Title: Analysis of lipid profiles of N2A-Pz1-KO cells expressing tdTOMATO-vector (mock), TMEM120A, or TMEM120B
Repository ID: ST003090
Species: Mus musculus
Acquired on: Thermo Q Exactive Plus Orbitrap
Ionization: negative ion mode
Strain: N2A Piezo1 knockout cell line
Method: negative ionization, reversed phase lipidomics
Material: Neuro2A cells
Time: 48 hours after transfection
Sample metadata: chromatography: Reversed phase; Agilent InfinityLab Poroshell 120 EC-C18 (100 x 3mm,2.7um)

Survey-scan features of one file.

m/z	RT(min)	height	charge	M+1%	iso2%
202.988	6.08	9.9e4	-	-	-
201.026	6.13	4.4e5	-	-	-
211.134	6.16	1.1e5	-	-	-
239.129	6.16	7.6e4	-	-	-
218.007	6.18	2.7e5	-	-	-
239.129	6.21	7.8e4	-	-	-
211.134	6.25	1.3e5	-	-	-
201.026	6.26	4.4e5	-	-	-
218.006	6.30	2.2e5	-	-	-
211.134	6.32	1.3e5	-	-	-
202.988	6.34	9.5e4	-	-	-
254.148	6.36	6.1e4	-	-	-
299.006	6.38	4.5e5	-	-	-
211.134	6.38	1.4e5	-	-	-
203.033	6.39	4.2e5	-	-	-
209.155	6.39	1.5e5	1	21	-
253.145	6.40	4.2e5	-	-	-
201.026	6.41	4.4e5	-	-	-
234.976	6.44	1.2e5	-	-	-
203.023	6.44	7.6e4	-	-	-
444.973	6.45	1.9e5	-	-	-
211.134	6.45	1.3e5	-	-	-
299.006	6.47	4.6e5	-	-	-
218.006	6.48	2.3e5	-	-	-
203.033	6.54	3.8e5	-	-	-
461.182	6.55	3.0e5	1	27	-
218.006	6.55	2.1e5	-	-	-
239.129	6.55	1.3e5	-	-	-
299.006	6.57	4.8e5	-	-	-
223.020	6.57	3.6e5	-	-	-
250.976	6.57	1.2e5	-	-	-
285.126	6.61	1.7e5	-	-	-
421.143	6.62	6.9e4	1	30	36
431.171	6.62	6.3e4	-	-	-
477.177	6.64	6.6e4	-	-	-
201.026	6.65	4.1e5	-	-	-
239.129	6.66	1.3e5	-	-	-
223.020	6.67	3.4e5	1	8	-
211.134	6.67	1.5e5	-	-	-
206.007	6.67	9.4e4	-	-	-
203.033	6.72	4.2e5	-	-	-
494.970	6.75	3.1e5	1	13	-
448.138	6.75	1.1e5	1	15	-
447.134	6.79	4.8e5	-	-	-
497.167	6.80	6.9e4	-	-	-
201.026	6.83	3.7e5	-	-	-
223.020	6.84	3.3e5	-	-	-
223.028	6.87	4.2e5	-	-	-
556.290	6.89	3.0e5	1	26	-
201.026	6.89	3.7e5	-	-	-
218.006	6.89	1.8e5	-	-	-
239.129	6.92	1.8e5	-	-	-
241.057	6.92	1.3e5	-	-	-
223.020	6.93	3.2e5	1	6	19
211.134	6.93	2.5e5	-	-	-
240.059	6.93	1.9e5	-	-	-
223.028	6.97	5.8e5	1	6	11
203.033	6.97	3.9e5	-	-	-
309.171	6.98	2.2e5	-	-	-
267.160	6.98	1.7e5	1	19	-
224.028	7.00	9.2e4	-	-	-
240.063	7.01	8.5e4	-	-	-
223.028	7.02	5.5e5	-	-	-
223.020	7.02	3.4e5	-	-	-
544.966	7.02	1.1e5	-	-	-
454.221	7.02	9.6e4	-	-	-
243.160	7.03	1.1e5	1	25	-
315.229	7.04	6.1e4	-	-	-
201.026	7.05	3.5e5	-	-	-
245.176	7.05	1.2e5	-	-	-
270.208	7.06	6.6e4	-	-	-
251.165	7.07	1.0e5	-	-	-
232.975	7.08	3.1e5	1	9	-
448.307	7.08	8.5e4	-	-	-
245.176	7.12	2.4e5	1	16	-
225.150	7.13	1.2e5	-	-	-
201.026	7.17	3.2e5	-	-	-
327.181	7.17	7.4e4	-	-	-
203.033	7.21	3.5e5	-	-	-
239.129	7.22	6.3e5	-	-	-
223.134	7.22	1.4e5	-	-	-
240.132	7.25	9.4e4	-	-	-
343.176	7.25	7.0e4	-	-	-
245.176	7.27	1.5e5	-	-	-
242.082	7.27	1.1e5	-	-	-
283.192	7.27	7.2e4	1	21	-
211.134	7.28	4.4e5	-	-	-
594.963	7.30	9.5e4	-	-	-
201.026	7.33	3.1e5	-	-	-
348.276	7.36	5.4e5	1	22	2
225.150	7.36	2.6e5	-	-	-
223.028	7.36	1.2e5	-	-	-
473.218	7.37	5.7e5	1	31	-
241.181	7.38	9.7e4	-	-	-
293.176	7.40	5.3e5	-	-	-
241.145	7.45	1.8e5	1	20	-
218.031	7.46	1.8e5	-	-	-
294.179	7.46	1.0e5	-	-	-
422.328	7.46	9.8e4	1	26	-
232.975	7.47	2.2e5	-	-	-
241.145	7.49	2.1e5	-	-	-
365.176	7.49	6.7e4	-	-	-
217.035	7.52	8.9e4	-	-	-
293.179	7.55	2.3e5	1	21	7
243.197	7.56	1.0e5	-	-	-
241.145	7.57	1.9e5	-	-	-
242.082	7.58	4.9e5	-	-	-
255.197	7.58	1.7e5	-	-	-
253.145	7.58	1.6e5	-	-	-
644.960	7.59	9.5e4	1	18	-
203.033	7.62	3.9e5	-	-	-
241.145	7.64	2.1e5	-	-	-
299.081	7.65	1.0e5	-	-	-
401.302	7.67	1.9e5	-	-	-
211.134	7.67	1.3e5	-	-	-
448.174	7.68	1.3e5	1	23	-
455.014	7.69	1.2e5	-	-	-
421.155	7.70	2.1e5	1	22	31
570.341	7.70	7.1e4	1	41	-
241.145	7.71	1.9e5	-	-	-
307.158	7.71	1.3e5	-	-	-
468.247	7.71	1.1e5	-	-	-
489.213	7.71	7.5e4	-	-	-
201.150	7.72	9.1e4	-	-	-
225.150	7.73	5.2e5	-	-	-
467.244	7.74	3.4e5	-	-	-
213.150	7.74	1.5e5	-	-	-
633.035	7.74	6.0e4	-	-	-
203.033	7.75	4.2e5	-	-	-
243.086	7.75	9.4e4	-	-	-
431.184	7.76	1.0e5	-	-	-
531.044	7.76	6.9e4	-	-	-
265.140	7.78	1.5e5	-	-	-
226.153	7.78	8.7e4	-	-	-
242.082	7.79	6.2e5	-	-	-
362.291	7.79	2.0e5	-	-	-
498.283	7.79	1.5e5	-	-	-
265.154	7.79	1.3e5	-	-	-
271.191	7.80	1.3e5	-	-	-
675.165	7.80	8.3e4	-	-	-
373.010	7.81	1.8e5	-	-	-
694.958	7.81	1.2e5	-	-	-
283.155	7.81	1.0e5	-	-	-
309.153	7.81	7.8e4	-	-	-
201.026	7.83	2.9e5	-	-	-
429.154	7.83	2.5e5	-	-	-
674.185	7.83	1.7e5	1	35	-
323.106	7.83	8.9e4	-	-	-
371.172	7.83	6.0e4	-	-	-
511.157	7.84	1.4e5	-	-	-
291.008	7.84	1.4e5	-	-	-
211.134	7.84	1.2e5	-	-	-
697.027	7.84	1.2e5	1	31	-
553.284	7.84	8.9e4	-	-	-
237.111	7.84	7.8e4	-	-	-
242.082	7.85	5.4e5	-	-	-
350.125	7.85	4.0e5	1	18	-
218.031	7.85	3.1e5	-	-	-
249.150	7.85	2.3e5	-	-	-
266.148	7.85	2.2e5	-	-	-
593.160	7.85	1.3e5	-	-	-
333.135	7.85	8.1e4	-	-	-
471.262	7.85	7.4e4	2	46	-
510.283	7.85	6.5e4	-	-	-
223.020	7.86	3.9e5	-	-	-
208.098	7.86	1.1e5	-	-	-
409.167	7.86	1.1e5	-	-	-
498.247	7.86	8.8e4	-	-	-
470.254	7.88	8.7e4	-	-	-
238.072	7.88	6.4e4	-	-	-
379.156	7.89	1.6e5	-	-	-
234.026	7.89	7.3e4	-	-	-
551.032	7.90	1.4e5	-	-	-
227.165	7.90	1.1e5	-	-	-
403.000	7.90	7.0e4	-	-	-
311.223	7.92	3.6e5	1	22	-
280.931	7.92	1.4e5	-	-	-
313.078	7.93	4.0e5	1	12	16
495.380	7.93	9.7e4	-	-	-
338.132	7.93	8.6e4	-	-	-
693.033	7.93	7.1e4	-	-	-
309.174	7.93	7.0e4	-	-	-
663.291	7.93	6.5e4	-	-	-
279.160	7.94	7.4e4	-	-	-
203.033	7.94	4.3e5	-	-	-
431.874	7.94	2.4e5	-	-	-
275.169	7.94	1.3e5	-	-	-
314.078	7.96	9.0e4	-	-	-
306.026	7.96	7.5e4	-	-	-
476.876	7.96	6.6e4	-	-	-
316.907	7.97	4.5e5	-	-	-
323.190	7.97	2.3e5	-	-	-
695.030	7.97	1.4e5	-	-	-
543.257	7.97	7.7e4	-	-	-
434.865	7.99	2.4e5	-	-	-
491.895	7.99	2.2e5	1	15	-
494.886	7.99	1.7e5	-	-	-
291.007	7.99	1.4e5	-	-	-
203.033	8.00	4.4e5	-	-	-
310.177	8.00	8.5e4	-	-	-
462.853	8.00	7.4e4	-	-	-
449.042	8.01	1.3e5	-	-	-
222.077	8.01	8.2e4	-	-	-
217.035	8.03	2.0e5	-	-	-
552.907	8.03	6.2e4	-	-	-
239.126	8.04	1.4e5	-	-	-
537.016	8.04	8.5e4	-	-	-
201.113	8.04	6.1e4	-	-	-
320.902	8.05	2.9e5	-	-	-
215.165	8.05	1.6e5	-	-	-
282.928	8.05	1.5e5	-	-	-
493.892	8.05	9.6e4	-	-	-
388.029	8.05	7.8e4	-	-	-
368.148	8.05	7.2e4	-	-	-
468.844	8.06	7.3e4	-	-	-
550.910	8.06	6.3e4	-	-	-
464.850	8.08	1.5e5	-	-	-
239.165	8.08	1.3e5	-	-	-
524.299	8.08	1.1e5	-	-	-
744.954	8.08	1.0e5	-	-	-
367.212	8.08	7.7e4	-	-	-
511.017	8.08	6.6e4	-	-	-
489.872	8.09	1.6e5	-	-	-
383.176	8.09	1.1e5	1	29	-
323.169	8.09	9.0e4	-	-	-
318.905	8.10	6.0e5	-	-	-
491.869	8.10	2.4e5	1	14	85
495.863	8.10	9.4e4	-	-	-
474.879	8.10	8.3e4	-	-	-
355.212	8.10	6.4e4	-	-	-
255.160	8.10	2.6e5	-	-	-
466.847	8.10	1.4e5	-	-	-
273.207	8.10	1.1e5	-	-	-
322.899	8.10	9.0e4	-	-	-
450.359	8.10	8.0e4	-	-	-
411.242	8.10	6.4e4	-	-	-
617.273	8.11	1.8e5	1	35	-
455.241	8.11	1.6e5	1	29	-
242.082	8.11	1.3e5	-	-	-
385.173	8.11	7.9e4	-	-	-
239.067	8.13	2.9e5	-	-	-
215.165	8.13	1.8e5	1	21	-
357.172	8.13	7.9e4	-	-	-
353.200	8.14	5.4e5	1	20	4
261.042	8.14	1.6e5	-	-	-
347.199	8.14	7.5e4	-	-	-
361.167	8.15	8.1e4	-	-	-
430.317	8.17	7.7e4	-	-	-
532.268	8.17	6.1e4	-	-	-
283.080	8.17	6.0e4	-	-	-
397.226	8.18	3.1e5	1	19	7
485.279	8.18	1.1e5	-	-	-
422.231	8.18	9.3e4	-	-	-
230.184	8.18	6.0e4	-	-	-
441.253	8.20	1.9e5	1	15	-
433.140	8.20	1.1e5	-	-	-
518.252	8.20	7.6e4	-	-	-
363.200	8.20	7.2e4	-	-	-
569.273	8.21	5.4e5	1	30	5
285.207	8.21	1.8e5	-	-	-
339.179	8.21	1.4e5	1	22	-
516.234	8.21	1.3e5	-	-	-
557.178	8.21	8.7e4	1	33	-
393.172	8.22	4.8e5	-	-	-
346.260	8.22	2.3e5	1	21	-
293.212	8.22	1.9e5	-	-	-
475.175	8.22	1.6e5	1	34	-
593.273	8.22	9.9e4	-	-	-
203.033	8.24	4.2e5	-	-	-
239.067	8.24	3.0e5	-	-	-
247.170	8.24	1.4e5	1	22	-
598.237	8.24	9.4e4	1	30	-
381.205	8.25	2.4e5	-	-	-
396.146	8.25	8.8e4	-	-	-
234.158	8.27	4.2e5	-	-	-
421.226	8.27	2.3e5	-	-	-
321.210	8.27	2.0e5	1	24	-
283.191	8.27	8.0e4	-	-	-
359.184	8.28	1.3e5	-	-	-
794.952	8.28	6.8e4	-	-	-
524.263	8.29	7.6e4	-	-	-
394.175	8.30	1.0e5	-	-	-
382.208	8.30	7.5e4	-	-	-
639.181	8.30	6.4e4	-	-	-
481.257	8.31	3.7e5	1	21	-
557.273	8.33	1.6e5	1	27	-
315.254	8.34	1.6e5	-	-	-
321.220	8.34	8.2e4	-	-	-
302.234	8.35	3.3e5	1	18	-
388.155	8.37	2.5e5	1	22	-
313.181	8.37	8.5e4	1	34	-
337.184	8.38	6.2e4	-	-	-
865.301	8.41	8.6e4	-	-	-
335.190	8.41	8.2e4	-	-	-
701.293	8.42	4.3e5	-	-	-
227.054	8.42	1.7e5	-	-	-
474.344	8.42	7.9e4	1	32	-
323.190	8.44	4.4e5	1	19	-
223.020	8.44	3.1e5	-	-	-
643.289	8.44	2.7e5	1	32	-
360.275	8.44	2.3e5	1	22	-
203.033	8.45	3.3e5	-	-	-
783.297	8.45	1.5e5	1	47	-
542.251	8.45	6.8e4	-	-	-
469.257	8.46	3.6e5	1	24	-
590.250	8.46	1.5e5	-	-	-
432.369	8.46	1.4e5	1	24	-
241.145	8.46	1.3e5	-	-	-
677.293	8.46	6.1e4	-	-	-
271.191	8.47	1.8e5	-	-	-
702.296	8.47	1.7e5	-	-	-
429.333	8.48	1.2e5	1	28	-
267.160	8.48	1.1e5	-	-	-
544.267	8.50	5.7e5	1	33	-
402.359	8.50	2.3e5	1	29	-
548.263	8.50	1.0e5	-	-	-
253.142	8.50	8.7e4	-	-	-
319.228	8.50	7.9e4	-	-	-
520.268	8.51	6.3e5	1	28	6
571.193	8.51	8.0e4	-	-	-
291.160	8.51	6.7e4	-	-	-
844.951	8.51	6.6e4	-	-	-
597.294	8.51	6.2e4	-	-	-
233.155	8.52	5.1e5	-	-	-
407.220	8.52	4.8e5	1	25	-
448.247	8.52	1.8e5	-	-	-
489.190	8.52	1.5e5	-	-	-
375.182	8.52	1.1e5	-	-	-
367.216	8.54	3.2e5	1	17	-
411.242	8.54	2.1e5	1	24	-
607.288	8.54	1.1e5	1	30	-
583.288	8.54	9.8e4	-	-	-
287.223	8.54	9.4e4	-	-	-
566.250	8.54	7.7e4	-	-	-
854.330	8.54	6.9e4	1	36	-
690.322	8.55	3.2e5	1	30	-
407.187	8.56	4.1e5	1	29	-
203.033	8.56	4.0e5	-	-	-
229.181	8.56	3.6e5	-	-	-
555.273	8.56	2.5e5	-	-	-
241.181	8.56	2.1e5	-	-	-
512.299	8.56	2.0e5	-	-	-
455.268	8.56	1.3e5	1	28	-
431.209	8.56	7.6e4	-	-	-
792.487	8.56	7.4e4	-	-	-
339.139	8.56	7.1e4	-	-	-
588.330	8.56	6.7e4	-	-	-
462.205	8.56	6.0e4	-	-	-
452.278	8.58	1.9e5	-	-	-
788.977	8.58	1.4e5	-	-	-
508.268	8.58	1.1e5	1	32	-
531.272	8.58	8.3e4	-	-	-
410.162	8.58	7.6e4	-	-	-
993.620	8.58	6.8e4	-	-	-
499.294	8.58	6.4e4	1	41	-
507.272	8.59	1.8e5	-	-	-
772.326	8.59	1.3e5	1	37	-
502.270	8.59	6.7e4	-	-	-
556.276	8.61	7.9e4	-	-	-
1019.634	8.61	7.3e4	-	-	-
325.173	8.61	6.1e4	-	-	-
327.191	8.62	1.4e5	-	-	-
395.220	8.62	1.1e5	-	-	-
550.314	8.62	1.1e5	-	-	-
339.234	8.62	1.0e5	-	-	-
346.260	8.62	9.6e4	-	-	-
267.196	8.62	8.8e4	-	-	-
307.195	8.63	2.0e5	-	-	-
343.170	8.63	9.3e4	-	-	-
645.304	8.65	3.7e5	-	-	-
818.503	8.65	7.7e4	-	-	-
506.250	8.66	6.0e4	-	-	-
500.359	8.68	1.3e5	-	-	-
592.265	8.68	1.0e5	1	30	-
485.068	8.69	1.2e5	-	-	-
601.334	8.69	1.2e5	-	-	-
470.216	8.69	7.9e4	-	-	-
646.307	8.70	1.5e5	-	-	-
426.189	8.70	1.0e5	-	-	-
296.008	8.70	6.5e4	-	-	-
576.330	8.72	1.7e5	1	39	-
518.250	8.72	1.1e5	-	-	-
327.191	8.72	1.1e5	-	-	-
377.231	8.72	1.0e5	1	29	-
338.132	8.72	7.9e4	-	-	-
704.312	8.72	7.9e4	-	-	-
568.325	8.72	6.8e4	-	-	-
311.259	8.72	6.0e4	-	-	-
433.236	8.73	4.2e5	1	19	-
600.330	8.73	2.9e5	-	-	-
623.310	8.73	2.1e5	-	-	-
628.347	8.73	1.7e5	1	62	-
338.209	8.73	1.5e5	-	-	-
253.217	8.73	1.0e5	-	-	-
917.566	8.73	7.3e4	-	-	-
552.351	8.73	7.0e4	-	-	-
457.236	8.75	5.6e5	1	29	-
270.215	8.75	1.8e5	-	-	-
520.385	8.75	1.0e5	-	-	-
479.297	8.75	9.5e4	-	-	-
